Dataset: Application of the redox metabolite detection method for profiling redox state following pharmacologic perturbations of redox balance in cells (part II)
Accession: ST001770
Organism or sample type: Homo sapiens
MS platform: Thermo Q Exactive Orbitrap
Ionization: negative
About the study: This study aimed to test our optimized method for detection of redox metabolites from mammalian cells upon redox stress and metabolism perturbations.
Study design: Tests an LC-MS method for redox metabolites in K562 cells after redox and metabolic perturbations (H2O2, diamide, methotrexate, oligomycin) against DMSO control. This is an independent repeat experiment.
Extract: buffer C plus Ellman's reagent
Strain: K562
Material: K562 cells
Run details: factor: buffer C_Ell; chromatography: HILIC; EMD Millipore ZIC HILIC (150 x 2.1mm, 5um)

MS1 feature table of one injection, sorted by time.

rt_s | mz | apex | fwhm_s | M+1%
112 | 599.321 | 2.1e5 | 15 | -
112 | 558.333 | 2.0e5 | 9 | -
112 | 117.929 | 1.7e5 | 8 | -
112 | 503.973 | 1.7e5 | 6 | -
112 | 437.268 | 1.7e5 | 11 | -
112 | 327.218 | 1.6e5 | 14 | -
112 | 698.517 | 1.6e5 | 30 | -
112 | 243.197 | 1.6e5 | 6 | -
112 | 630.344 | 1.5e5 | 6 | -
112 | 253.144 | 1.4e5 | 9 | -
112 | 459.327 | 1.3e5 | 6 | -
112 | 237.482 | 1.2e5 | 4 | -
112 | 223.134 | 1.1e5 | 6 | -
112 | 287.223 | 1.0e5 | 6 | -
113 | 582.343 | 9.6e5 | 18 | 39
113 | 456.973 | 8.4e5 | 11 | 20
113 | 639.901 | 4.1e5 | 9 | -
113 | 464.315 | 3.0e5 | 11 | -
113 | 551.957 | 2.0e5 | 7 | -
113 | 644.601 | 1.1e5 | 6 | -
114 | 185.155 | 5.8e5 | 11 | -
114 | 435.252 | 4.1e5 | 14 | -
114 | 332.975 | 2.5e5 | 9 | -
114 | 365.118 | 1.9e5 | 6 | -
114 | 315.229 | 1.9e5 | 5 | -
114 | 273.133 | 1.7e5 | 6 | -
114 | 329.234 | 1.7e5 | 13 | -
114 | 226.181 | 1.3e5 | 4 | -
114 | 236.484 | 1.3e5 | 6 | -
114 | 355.250 | 9.3e4 | 11 | -
114 | 413.201 | 9.0e4 | 8 | -
114 | 315.254 | 7.9e4 | 6 | -
115 | 258.008 | 6.9e5 | 7 | -
115 | 478.294 | 5.8e5 | 17 | 32
115 | 337.239 | 1.3e5 | 6 | -
116 | 480.310 | 7.6e5 | 17 | 22
116 | 409.236 | 4.7e5 | 22 | 16
116 | 585.361 | 2.7e5 | 17 | -
116 | 125.929 | 2.5e5 | 45 | -
116 | 376.973 | 2.0e5 | 6 | -
116 | 369.313 | 2.0e5 | 16 | -
116 | 542.346 | 1.9e5 | 14 | -
116 | 515.991 | 1.9e5 | 6 | -
116 | 483.170 | 1.4e5 | 8 | -
116 | 320.603 | 1.1e5 | 4 | -
116 | 474.134 | 1.0e5 | 11 | -
116 | 332.984 | 9.8e4 | 6 | -
116 | 570.342 | 9.3e4 | 6 | -
118 | 256.118 | 1.9e5 | 6 | -
118 | 289.116 | 1.7e5 | 11 | -
119 | 165.041 | 9.6e5 | 13 | -
119 | 557.331 | 6.7e5 | 19 | -
119 | 354.962 | 6.7e5 | 8 | -
119 | 289.085 | 4.4e5 | 9 | -
119 | 191.978 | 4.0e5 | 9 | -
119 | 401.266 | 3.6e5 | 9 | -
119 | 757.101 | 3.2e5 | 11 | -
119 | 281.060 | 3.1e5 | 6 | -
119 | 332.930 | 2.8e5 | 8 | -
119 | 238.128 | 2.3e5 | 3 | -
119 | 356.959 | 2.1e5 | 10 | -
119 | 528.294 | 2.1e5 | 11 | -
119 | 336.327 | 1.7e5 | 6 | -
119 | 249.032 | 1.6e5 | 7 | -
119 | 640.904 | 1.4e5 | 14 | -
120 | 452.279 | 4.9e5 | 15 | -
120 | 544.180 | 2.6e5 | 8 | -
120 | 554.312 | 2.3e5 | 14 | -
121 | 158.061 | 1.1e6 | 11 | -
121 | 689.176 | 9.4e5 | 5 | 57
121 | 229.959 | 9.1e5 | 9 | -
121 | 341.282 | 8.7e5 | 13 | -
121 | 74.135 | 6.3e5 | 9 | -
121 | 396.088 | 5.8e5 | 8 | -
121 | 83.274 | 5.1e5 | 9 | -
121 | 230.997 | 4.5e5 | 5 | -
121 | 333.593 | 4.1e5 | 13 | -
121 | 243.992 | 3.3e5 | 6 | -
121 | 874.624 | 2.6e5 | 36 | -
121 | 675.384 | 2.2e5 | 7 | -
121 | 433.049 | 1.8e5 | 7 | -
121 | 299.187 | 1.8e5 | 11 | -
121 | 407.221 | 1.7e5 | 13 | -
121 | 351.218 | 1.6e5 | 13 | -
121 | 431.068 | 1.5e5 | 6 | -
121 | 91.288 | 1.5e5 | 13 | -
121 | 242.052 | 1.5e5 | 6 | -
121 | 273.127 | 1.5e5 | 4 | -
123 | 700.533 | 5.0e5 | 51 | -
123 | 744.557 | 3.5e5 | 64 | -
123 | 823.586 | 2.8e5 | 34 | -
123 | 220.179 | 2.8e5 | 16 | -
123 | 175.025 | 2.2e5 | 95 | -
123 | 315.081 | 2.1e5 | 6 | -
123 | 221.082 | 2.1e5 | 5 | -
123 | 344.027 | 2.0e5 | 7 | -
123 | 530.069 | 2.0e5 | 7 | -
123 | 617.477 | 1.3e5 | 13 | -
123 | 333.154 | 1.2e5 | 9 | -
125 | 641.213 | 6.1e5 | 7 | 38
125 | 807.600 | 3.2e5 | 41 | -
125 | 229.135 | 2.8e5 | 6 | -
125 | 778.565 | 2.7e5 | 34 | -
125 | 351.034 | 2.4e5 | 6 | 30
125 | 114.038 | 2.3e5 | 13 | -
125 | 102.056 | 2.2e5 | 19 | -
125 | 185.118 | 2.2e5 | 13 | -
125 | 342.285 | 1.8e5 | 11 | -
125 | 430.145 | 1.8e5 | 9 | -
125 | 261.946 | 1.5e5 | 10 | -
125 | 689.501 | 1.1e5 | 9 | -
125 | 236.125 | 1.1e5 | 3 | -
125 | 295.228 | 9.0e4 | 6 | -
125 | 94.068 | 8.5e4 | 21 | -
125 | 519.986 | 8.3e4 | 9 | -
125 | 410.240 | 8.2e4 | 4 | -
125 | 592.108 | 8.1e4 | 4 | -
125 | 236.105 | 7.9e4 | 4 | -
125 | 224.039 | 7.6e4 | 4 | -
125 | 568.363 | 7.4e4 | 15 | -
125 | 395.066 | 6.9e4 | 6 | -
125 | 277.156 | 6.7e4 | 4 | -
125 | 349.203 | 6.4e4 | 4 | -
125 | 305.097 | 6.4e4 | 9 | -
125 | 267.233 | 6.3e4 | 4 | -
126 | 393.982 | 2.7e5 | 7 | -
126 | 517.989 | 1.6e5 | 9 | -
126 | 277.018 | 8.0e4 | 5 | -
127 | 214.018 | 9.3e5 | 9 | -
127 | 255.984 | 5.6e5 | 7 | 14
127 | 168.984 | 3.7e5 | 9 | -
127 | 804.581 | 3.0e5 | 30 | -
127 | 514.285 | 1.9e5 | 7 | 37
127 | 347.244 | 1.9e5 | 11 | -
127 | 141.092 | 1.8e5 | 11 | -
127 | 239.140 | 1.8e5 | 20 | -
127 | 765.574 | 1.7e5 | 13 | -
127 | 835.538 | 1.5e5 | 15 | -
127 | 225.008 | 1.1e5 | 4 | -
127 | 289.932 | 1.1e5 | 4 | -
127 | 346.051 | 1.0e5 | 6 | -
127 | 98.025 | 9.4e4 | 78 | -
127 | 335.017 | 8.2e4 | 4 | -
127 | 281.060 | 7.3e4 | 6 | -
127 | 796.567 | 7.3e4 | 13 | -
127 | 233.093 | 7.3e4 | 4 | -
127 | 371.067 | 7.2e4 | 6 | -
127 | 646.156 | 6.5e4 | 6 | -
127 | 239.129 | 6.1e4 | 9 | -
128 | 457.054 | 7.1e4 | 9 | -
129 | 81.046 | 8.0e5 | 197 | -
129 | 195.030 | 7.3e5 | 9 | -
129 | 199.985 | 4.6e5 | 9 | -
129 | 122.991 | 4.2e5 | 9 | -
129 | 243.974 | 3.8e5 | 6 | -
129 | 717.531 | 2.6e5 | 45 | -
129 | 431.229 | 2.4e5 | 5 | 19
129 | 371.244 | 1.8e5 | 10 | 27
129 | 866.561 | 1.5e5 | 17 | -
129 | 143.071 | 1.4e5 | 9 | -
129 | 134.895 | 1.4e5 | 13 | -
129 | 110.991 | 1.4e5 | 9 | -
129 | 143.916 | 1.3e5 | 19 | -
129 | 123.999 | 1.3e5 | 9 | -
129 | 239.060 | 1.2e5 | 11 | -
129 | 426.969 | 1.1e5 | 33 | -
129 | 752.551 | 8.9e4 | 13 | -
129 | 715.516 | 8.8e4 | 9 | -
129 | 238.109 | 8.7e4 | 19 | -
129 | 158.127 | 8.7e4 | 60 | -
129 | 313.165 | 5.9e4 | 9 | -
129 | 249.150 | 5.9e4 | 9 | -
130 | 295.898 | 3.7e5 | 7 | -
130 | 228.161 | 1.6e5 | 6 | -
130 | 279.128 | 7.2e4 | 4 | -
131 | 171.103 | 9.9e5 | 17 | 11
131 | 197.987 | 7.6e5 | 41 | -
131 | 268.065 | 4.4e5 | 8 | -
131 | 155.000 | 3.0e5 | 11 | -
131 | 231.124 | 2.5e5 | 6 | -
131 | 155.992 | 2.0e5 | 15 | -
131 | 238.128 | 1.7e5 | 14 | -
131 | 300.158 | 1.6e5 | 5 | 31
131 | 170.028 | 1.5e5 | 13 | -
131 | 297.895 | 1.5e5 | 5 | -
131 | 745.561 | 1.4e5 | 37 | -
131 | 894.591 | 1.4e5 | 19 | -
131 | 189.003 | 1.4e5 | 9 | -
131 | 117.929 | 1.3e5 | 80 | -
131 | 238.067 | 1.3e5 | 8 | -
131 | 313.250 | 1.3e5 | 7 | -
131 | 349.087 | 1.3e5 | 6 | -
131 | 111.045 | 1.1e5 | 9 | -
131 | 378.242 | 1.1e5 | 11 | -
131 | 561.971 | 1.0e5 | 9 | -
131 | 247.931 | 1.0e5 | 4 | -
131 | 293.918 | 1.0e5 | 5 | -
131 | 360.240 | 9.5e4 | 9 | -
131 | 762.555 | 9.4e4 | 11 | -
131 | 139.938 | 8.0e4 | 17 | -
131 | 521.994 | 7.4e4 | 9 | -
131 | 513.994 | 6.7e4 | 6 | -
131 | 514.673 | 6.6e4 | 10 | -
131 | 221.155 | 6.3e4 | 11 | -
131 | 281.161 | 6.3e4 | 4 | -
131 | 263.628 | 6.3e4 | 9 | -
131 | 501.665 | 6.1e4 | 9 | -
131 | 265.029 | 6.0e4 | 4 | -
133 | 291.921 | 3.4e5 | 6 | -
133 | 289.923 | 2.6e5 | 6 | -
133 | 357.229 | 1.3e5 | 10 | -
133 | 241.108 | 5.9e4 | 9 | -
133 | 317.104 | 5.9e4 | 6 | -
134 | 350.119 | 8.9e5 | 5 | 20
134 | 275.964 | 6.9e5 | 14 | 10
134 | 245.130 | 6.7e5 | 5 | 21
134 | 254.698 | 6.1e5 | 5 | 24
134 | 157.087 | 4.7e5 | 9 | -
134 | 464.302 | 3.9e5 | 5 | 21
134 | 203.558 | 3.7e5 | 6 | -
134 | 185.987 | 3.7e5 | 13 | -
134 | 313.202 | 3.5e5 | 5 | -
134 | 174.056 | 3.3e5 | 11 | -
134 | 179.035 | 3.0e5 | 6 | -
134 | 315.182 | 2.9e5 | 4 | -
134 | 499.954 | 2.8e5 | 16 | -
134 | 271.155 | 2.7e5 | 5 | -
134 | 154.087 | 2.4e5 | 13 | -
134 | 372.157 | 2.2e5 | 6 | 20
134 | 145.087 | 2.1e5 | 9 | -
134 | 131.037 | 2.0e5 | 84 | -
134 | 343.213 | 1.8e5 | 17 | 8
134 | 272.140 | 1.8e5 | 3 | -
134 | 329.198 | 1.8e5 | 6 | -
134 | 183.103 | 1.8e5 | 11 | -
134 | 133.945 | 1.7e5 | 82 | -
134 | 224.020 | 1.7e5 | 5 | -
134 | 806.560 | 1.6e5 | 30 | -
134 | 263.576 | 1.6e5 | 3 | -
134 | 381.124 | 1.4e5 | 9 | -
134 | 429.629 | 1.4e5 | 11 | 33
134 | 127.077 | 1.3e5 | 9 | -
134 | 407.131 | 1.2e5 | 5 | 56
134 | 487.650 | 1.2e5 | 7 | -
134 | 557.082 | 1.2e5 | 6 | -
134 | 235.134 | 1.1e5 | 6 | -
134 | 273.171 | 1.1e5 | 9 | -
134 | 333.108 | 1.1e5 | 5 | -
134 | 318.986 | 1.1e5 | 7 | -
134 | 385.210 | 1.0e5 | 4 | -
134 | 237.134 | 1.0e5 | 4 | -
134 | 241.085 | 9.7e4 | 6 | -
134 | 429.125 | 9.4e4 | 4 | -
134 | 738.499 | 9.4e4 | 15 | -
134 | 301.166 | 9.3e4 | 6 | -
134 | 245.933 | 9.2e4 | 4 | -
134 | 243.124 | 8.8e4 | 6 | -
134 | 147.030 | 8.7e4 | 67 | -
134 | 261.492 | 7.7e4 | 9 | -
134 | 72.993 | 7.2e4 | 15 | -
134 | 464.186 | 7.0e4 | 4 | -
134 | 225.967 | 6.9e4 | 6 | -
134 | 759.579 | 6.7e4 | 9 | -
134 | 417.214 | 6.7e4 | 6 | -
134 | 88.062 | 6.6e4 | 11 | -
134 | 285.219 | 6.5e4 | 6 | -
134 | 293.150 | 6.5e4 | 6 | -
134 | 302.991 | 6.0e4 | 6 | -
134 | 523.991 | 6.0e4 | 9 | -
135 | 236.039 | 1.4e5 | 6 | -
135 | 344.036 | 1.3e5 | 11 | -
135 | 548.147 | 9.7e4 | 5 | -
135 | 408.124 | 6.6e4 | 9 | -
135 | 301.158 | 6.6e4 | 6 | -
136 | 236.093 | 5.1e5 | 4 | 10
136 | 207.012 | 4.5e5 | 9 | -
136 | 452.096 | 3.8e5 | 9 | 26
136 | 309.102 | 1.2e5 | 7 | -
136 | 260.114 | 1.1e5 | 6 | -
136 | 273.125 | 1.1e5 | 6 | -
136 | 299.187 | 9.9e4 | 6 | -
136 | 227.129 | 7.2e4 | 9 | -
136 | 279.992 | 6.1e4 | 9 | -
137 | 531.086 | 7.4e4 | 6 | -
138 | 182.046 | 9.6e5 | 11 | -
138 | 202.109 | 8.3e5 | 22 | -
138 | 236.003 | 1.6e5 | 10 | -
138 | 261.134 | 1.5e5 | 12 | -
138 | 241.145 | 1.3e5 | 9 | -
138 | 138.056 | 9.7e4 | 9 | -
138 | 750.548 | 9.0e4 | 24 | -
140 | 197.013 | 3.5e5 | 11 | -
140 | 143.980 | 3.0e5 | 13 | -
140 | 126.996 | 2.9e5 | 11 | -
140 | 239.056 | 2.2e5 | 14 | 17
140 | 192.013 | 1.8e5 | 9 | -
140 | 169.016 | 1.8e5 | 22 | -
140 | 93.035 | 1.6e5 | 67 | -
140 | 128.993 | 1.3e5 | 9 | -
140 | 96.970 | 1.2e5 | 84 | -
140 | 423.966 | 8.6e4 | 10 | -
140 | 248.973 | 7.9e4 | 5 | -
140 | 122.036 | 7.6e4 | 26 | -
140 | 503.982 | 6.8e4 | 6 | -
140 | 220.019 | 6.2e4 | 4 | -
140 | 299.901 | 6.1e4 | 6 | -
142 | 141.983 | 8.9e5 | 15 | -
142 | 135.057 | 3.6e5 | 19 | -
142 | 138.015 | 2.4e5 | 15 | -
142 | 209.990 | 1.8e5 | 15 | -
142 | 149.993 | 1.2e5 | 11 | -
142 | 156.983 | 1.1e5 | 13 | -
142 | 701.537 | 1.1e5 | 24 | -
142 | 131.063 | 9.4e4 | 13 | -
142 | 114.038 | 9.2e4 | 24 | -
142 | 850.614 | 8.9e4 | 30 | -
142 | 170.008 | 8.4e4 | 13 | -
142 | 832.575 | 8.3e4 | 19 | -
142 | 184.098 | 7.6e4 | 22 | -
142 | 492.874 | 6.9e4 | 6 | -
142 | 105.056 | 6.8e4 | 9 | -
142 | 807.565 | 6.1e4 | 17 | -
144 | 213.964 | 2.3e5 | 11 | -
144 | 185.112 | 1.5e5 | 26 | -
144 | 203.002 | 1.4e5 | 9 | -
144 | 169.087 | 1.0e5 | 28 | -
144 | 514.159 | 1.0e5 | 10 | -
144 | 779.568 | 9.6e4 | 13 | -
144 | 255.032 | 7.2e4 | 5 | -
144 | 154.985 | 6.4e4 | 11 | -
144 | 249.150 | 6.2e4 | 6 | -
144 | 121.998 | 6.1e4 | 11 | -
146 | 179.000 | 2.3e5 | 9 | -
146 | 112.052 | 1.1e5 | 15 | -
146 | 213.006 | 1.0e5 | 15 | -
146 | 845.580 | 9.5e4 | 15 | -
146 | 758.576 | 9.4e4 | 15 | -
146 | 90.971 | 8.2e4 | 30 | -
146 | 259.894 | 6.3e4 | 6 | -
149 | 172.992 | 8.7e5 | 11 | -
149 | 138.986 | 1.1e5 | 15 | -
149 | 125.025 | 9.6e4 | 13 | -
149 | 220.147 | 8.5e4 | 20 | -
149 | 874.679 | 8.3e4 | 54 | -
149 | 213.186 | 7.5e4 | 17 | -
151 | 151.040 | 6.3e5 | 11 | -
151 | 195.066 | 3.8e5 | 11 | -
151 | 178.984 | 2.1e5 | 9 | -
151 | 136.017 | 1.8e5 | 11 | -
151 | 137.025 | 8.4e4 | 11 | -
151 | 749.538 | 6.3e4 | 15 | -
151 | 88.004 | 5.9e4 | 13 | -
151 | 808.605 | 5.9e4 | 13 | -
153 | 169.098 | 2.9e5 | 99 | -
153 | 171.012 | 1.4e5 | 9 | -
153 | 225.077 | 9.6e4 | 15 | -
153 | 185.082 | 9.2e4 | 56 | -
153 | 78.011 | 8.9e4 | 41 | -
153 | 185.118 | 8.0e4 | 39 | -
153 | 261.150 | 6.3e4 | 9 | -
155 | 121.030 | 6.3e5 | 54 | -
155 | 206.083 | 2.5e5 | 22 | -
155 | 182.082 | 1.1e5 | 17 | -
155 | 135.030 | 9.9e4 | 60 | -
155 | 752.550 | 6.8e4 | 11 | -
155 | 747.521 | 5.8e4 | 15 | -
157 | 131.072 | 2.8e5 | 17 | -
157 | 254.698 | 1.5e5 | 9 | -
157 | 381.982 | 1.4e5 | 13 | -
157 | 74.991 | 1.3e5 | 32 | -
157 | 143.072 | 1.2e5 | 58 | -
157 | 549.951 | 1.2e5 | 25 | 34
157 | 114.020 | 9.1e4 | 9 | -
157 | 94.005 | 8.4e4 | 62 | -
157 | 127.077 | 7.0e4 | 11 | -
157 | 389.987 | 7.0e4 | 17 | -
157 | 221.155 | 6.2e4 | 6 | -
159 | 100.986 | 3.9e5 | 95 | -
159 | 115.040 | 2.3e5 | 13 | -
159 | 76.970 | 1.6e5 | 86 | -
159 | 165.056 | 1.5e5 | 15 | -
159 | 149.000 | 1.5e5 | 24 | -
159 | 250.145 | 1.0e5 | 22 | -
159 | 214.049 | 9.4e4 | 17 | -
159 | 118.041 | 8.9e4 | 30 | -
159 | 152.035 | 8.8e4 | 26 | -
159 | 348.978 | 6.9e4 | 5 | -
159 | 182.010 | 6.7e4 | 28 | -
159 | 453.099 | 6.5e4 | 16 | -
159 | 150.999 | 6.1e4 | 15 | -
159 | 95.014 | 6.0e4 | 32 | -
162 | 513.155 | 3.1e5 | 38 | -
162 | 220.065 | 2.5e5 | 15 | -
162 | 74.025 | 2.1e5 | 19 | -
162 | 210.023 | 1.9e5 | 13 | -
162 | 227.140 | 9.4e4 | 21 | -
162 | 187.062 | 8.4e4 | 22 | -
162 | 758.576 | 8.1e4 | 17 | -
162 | 227.129 | 5.9e4 | 9 | -
164 | 158.082 | 5.3e5 | 17 | -
